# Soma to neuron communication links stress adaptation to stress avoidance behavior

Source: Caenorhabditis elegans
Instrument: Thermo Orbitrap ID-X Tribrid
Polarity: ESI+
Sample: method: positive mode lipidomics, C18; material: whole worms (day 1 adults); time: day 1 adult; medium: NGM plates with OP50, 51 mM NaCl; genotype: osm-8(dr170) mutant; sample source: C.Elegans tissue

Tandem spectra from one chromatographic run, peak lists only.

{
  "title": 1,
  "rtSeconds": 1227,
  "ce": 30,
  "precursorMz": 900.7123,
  "mass_to_charge": [241.5195, 326.1455, 358.9394, 900.7126],
  "int": [127, 117, 133, 1000]
}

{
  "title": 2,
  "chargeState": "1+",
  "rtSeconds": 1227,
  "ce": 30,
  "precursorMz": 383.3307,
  "mass_to_charge": [65.4739, 76.5613, 81.1186, 82.5555, 88.1119, 184.5062, 232.4836, 247.2414, 383.3295],
  "int": [165, 153, 153, 142, 407, 157, 195, 201, 1000]
}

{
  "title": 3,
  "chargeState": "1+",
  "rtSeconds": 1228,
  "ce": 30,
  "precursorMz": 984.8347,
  "mass_to_charge": [180.7923, 310.3099, 577.5565, 578.5537, 848.5352, 869.5598],
  "int": [100, 758, 1000, 136, 104, 100]
}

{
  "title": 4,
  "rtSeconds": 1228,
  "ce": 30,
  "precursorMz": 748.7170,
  "mass_to_charge": [89.0602, 102.1272, 242.0027, 413.2448],
  "int": [1000, 863, 748, 786]
}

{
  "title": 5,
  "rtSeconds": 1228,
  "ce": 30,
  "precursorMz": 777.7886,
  "mass_to_charge": [88.1117, 102.1276, 165.0915, 643.0657],
  "int": [176, 1000, 132, 141]
}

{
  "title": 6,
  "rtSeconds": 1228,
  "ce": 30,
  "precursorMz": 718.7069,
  "mass_to_charge": [88.1119, 119.9376, 451.7180, 664.3494],
  "int": [1000, 875, 674, 708]
}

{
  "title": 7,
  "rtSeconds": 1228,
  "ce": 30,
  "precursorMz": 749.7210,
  "mass_to_charge": [88.1119, 102.1272, 301.3435, 683.8221],
  "int": [1000, 46, 40, 39]
}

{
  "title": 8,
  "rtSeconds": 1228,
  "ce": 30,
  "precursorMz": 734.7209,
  "mass_to_charge": [85.1847, 88.1121, 215.9739, 729.8382],
  "int": [894, 1000, 796, 967]
}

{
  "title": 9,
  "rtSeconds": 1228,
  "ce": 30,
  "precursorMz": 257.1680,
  "mass_to_charge": [88.8645, 147.0232, 257.1678],
  "int": [90, 115, 1000]
}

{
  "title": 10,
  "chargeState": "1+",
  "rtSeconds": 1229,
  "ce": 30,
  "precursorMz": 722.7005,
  "mass_to_charge": [88.1121, 134.8861, 223.2558, 521.1572],
  "int": [1000, 625, 831, 724]
}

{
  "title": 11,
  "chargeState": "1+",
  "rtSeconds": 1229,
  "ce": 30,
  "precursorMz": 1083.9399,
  "mass_to_charge": [157.3265, 265.8827, 318.1714, 1006.1550],
  "int": [866, 1000, 971, 852]
}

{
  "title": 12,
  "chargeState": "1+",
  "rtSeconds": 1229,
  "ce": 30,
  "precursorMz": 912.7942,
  "mass_to_charge": [160.6949, 432.3742, 790.4855, 881.3516],
  "int": [867, 925, 1000, 983]
}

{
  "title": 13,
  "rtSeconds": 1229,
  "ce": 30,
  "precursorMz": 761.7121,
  "mass_to_charge": [88.1121, 101.6706, 123.3485, 649.9582],
  "int": [1000, 646, 707, 818]
}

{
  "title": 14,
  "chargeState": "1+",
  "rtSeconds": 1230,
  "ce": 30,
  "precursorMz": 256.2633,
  "mass_to_charge": [103.9389, 166.8016, 194.0096, 213.2464, 256.2632],
  "int": [68, 72, 122, 69, 1000]
}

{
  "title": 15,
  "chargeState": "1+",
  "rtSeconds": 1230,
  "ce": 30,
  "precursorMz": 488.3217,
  "mass_to_charge": [88.1121, 102.1276, 118.8467, 341.8795],
  "int": [1000, 381, 130, 152]
}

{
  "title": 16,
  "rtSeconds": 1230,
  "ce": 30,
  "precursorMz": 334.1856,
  "mass_to_charge": [50.7580, 62.8365, 72.6444, 85.5473, 97.0648, 103.1737, 104.1086, 162.4206, 248.4294, 328.9376],
  "int": [780, 811, 853, 871, 1000, 917, 924, 774, 951, 947]
}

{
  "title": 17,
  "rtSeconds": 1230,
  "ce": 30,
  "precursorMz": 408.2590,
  "mass_to_charge": [88.1119, 124.8940, 128.8972, 150.0223, 195.1224, 328.6769, 374.0225],
  "int": [1000, 623, 660, 797, 968, 860, 685]
}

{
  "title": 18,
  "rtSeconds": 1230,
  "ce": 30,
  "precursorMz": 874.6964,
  "mass_to_charge": [112.0827, 224.8988, 607.1522, 874.6921],
  "int": [161, 154, 164, 1000]
}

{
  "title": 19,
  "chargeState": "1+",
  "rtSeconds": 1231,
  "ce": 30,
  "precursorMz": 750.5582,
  "mass_to_charge": [88.1119, 425.0859, 493.1204, 567.7337],
  "int": [1000, 20, 18, 20]
}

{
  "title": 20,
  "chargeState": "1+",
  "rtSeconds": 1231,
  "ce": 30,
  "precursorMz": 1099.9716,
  "mass_to_charge": [125.1550, 310.3108, 332.7244, 591.5687, 591.6829, 592.5734],
  "int": [97, 353, 98, 1000, 102, 123]
}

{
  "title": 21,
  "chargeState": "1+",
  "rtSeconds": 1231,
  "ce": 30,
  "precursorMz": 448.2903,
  "mass_to_charge": [88.1119, 102.1278, 166.1655, 255.0583],
  "int": [1000, 198, 116, 94]
}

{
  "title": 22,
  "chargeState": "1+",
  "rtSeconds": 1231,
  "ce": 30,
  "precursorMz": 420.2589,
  "mass_to_charge": [72.9766, 88.1119, 102.1278, 251.1649],
  "int": [292, 1000, 505, 284]
}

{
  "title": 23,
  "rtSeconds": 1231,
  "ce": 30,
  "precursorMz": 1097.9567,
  "mass_to_charge": [162.4252, 307.3023],
  "int": [773, 1000]
}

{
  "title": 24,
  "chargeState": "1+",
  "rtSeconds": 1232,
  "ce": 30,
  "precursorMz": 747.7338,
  "mass_to_charge": [89.0597, 93.0590, 115.1366, 133.0856, 257.0901, 276.1394, 514.2654, 551.1580],
  "int": [894, 656, 706, 1000, 701, 861, 685, 736]
}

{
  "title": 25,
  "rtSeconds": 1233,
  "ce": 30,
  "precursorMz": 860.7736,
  "mass_to_charge": [95.0853, 109.1011, 129.1644, 271.8421, 354.0097, 561.4896, 562.4949, 563.4958],
  "int": [574, 485, 431, 404, 469, 562, 1000, 839]
}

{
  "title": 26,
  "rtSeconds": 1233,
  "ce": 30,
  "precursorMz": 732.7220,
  "mass_to_charge": [89.0599, 133.0858, 328.0132, 337.4010, 508.2605],
  "int": [998, 1000, 355, 375, 360]
}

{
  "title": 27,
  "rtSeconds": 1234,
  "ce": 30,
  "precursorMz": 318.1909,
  "mass_to_charge": [72.4810, 121.6934, 135.8544, 157.7697, 286.3150],
  "int": [883, 1000, 828, 860, 851]
}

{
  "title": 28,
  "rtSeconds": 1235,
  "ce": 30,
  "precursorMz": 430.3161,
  "mass_to_charge": [78.0346, 88.1120, 102.1272, 245.9074],
  "int": [135, 1000, 340, 136]
}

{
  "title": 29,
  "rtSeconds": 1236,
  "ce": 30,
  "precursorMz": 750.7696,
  "mass_to_charge": [88.1119, 89.1154, 100.6421, 107.0881, 108.5420],
  "int": [1000, 35, 23, 16, 23]
}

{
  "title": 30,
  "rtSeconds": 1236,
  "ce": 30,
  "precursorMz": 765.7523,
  "mass_to_charge": [88.1125, 102.1275, 103.1312, 123.4692, 155.6293],
  "int": [58, 1000, 140, 39, 42]
}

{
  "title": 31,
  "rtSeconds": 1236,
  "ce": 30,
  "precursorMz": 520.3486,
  "mass_to_charge": [88.1118, 102.1276, 103.0559, 469.5616],
  "int": [1000, 569, 162, 151]
}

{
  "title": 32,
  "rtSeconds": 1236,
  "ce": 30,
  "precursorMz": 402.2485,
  "mass_to_charge": [65.4308, 67.3096, 88.1119, 102.1275, 209.4434],
  "int": [122, 125, 1000, 712, 126]
}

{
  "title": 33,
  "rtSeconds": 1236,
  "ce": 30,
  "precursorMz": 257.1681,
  "mass_to_charge": [51.0520, 129.8578, 175.0906, 257.1684],
  "int": [114, 93, 105, 1000]
}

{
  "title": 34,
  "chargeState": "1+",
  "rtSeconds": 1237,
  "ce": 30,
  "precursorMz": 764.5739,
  "mass_to_charge": [95.2860, 102.1275, 127.3651, 220.9544, 563.6806],
  "int": [18, 1000, 19, 17, 19]
}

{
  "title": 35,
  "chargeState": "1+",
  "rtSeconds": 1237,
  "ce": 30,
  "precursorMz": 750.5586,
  "mass_to_charge": [88.1120, 115.0769, 165.0269, 391.2247],
  "int": [1000, 18, 19, 21]
}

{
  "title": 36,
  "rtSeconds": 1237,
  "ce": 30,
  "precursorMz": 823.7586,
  "mass_to_charge": [95.0855, 109.1007, 111.1171, 135.1163, 223.8457, 241.9296, 526.4810, 533.4562, 555.4367, 563.4909, 564.4965, 597.4896],
  "int": [988, 729, 589, 555, 597, 538, 668, 760, 1000, 847, 989, 975]
}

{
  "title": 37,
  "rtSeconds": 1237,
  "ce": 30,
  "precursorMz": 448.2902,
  "mass_to_charge": [74.0961, 88.1118, 102.1277, 440.4710],
  "int": [127, 1000, 292, 108]
}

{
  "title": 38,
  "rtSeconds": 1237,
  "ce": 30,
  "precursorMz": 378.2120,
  "mass_to_charge": [57.0338, 74.7975, 88.1117, 289.1971],
  "int": [920, 851, 1000, 785]
}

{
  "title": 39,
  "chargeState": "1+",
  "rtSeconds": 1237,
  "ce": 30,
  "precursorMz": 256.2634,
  "mass_to_charge": [85.0597, 194.0083, 256.2633],
  "int": [81, 155, 1000]
}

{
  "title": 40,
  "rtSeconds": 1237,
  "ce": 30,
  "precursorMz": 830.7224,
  "mass_to_charge": [95.0853, 142.9632, 184.0739, 677.4098],
  "int": [844, 794, 1000, 716]
}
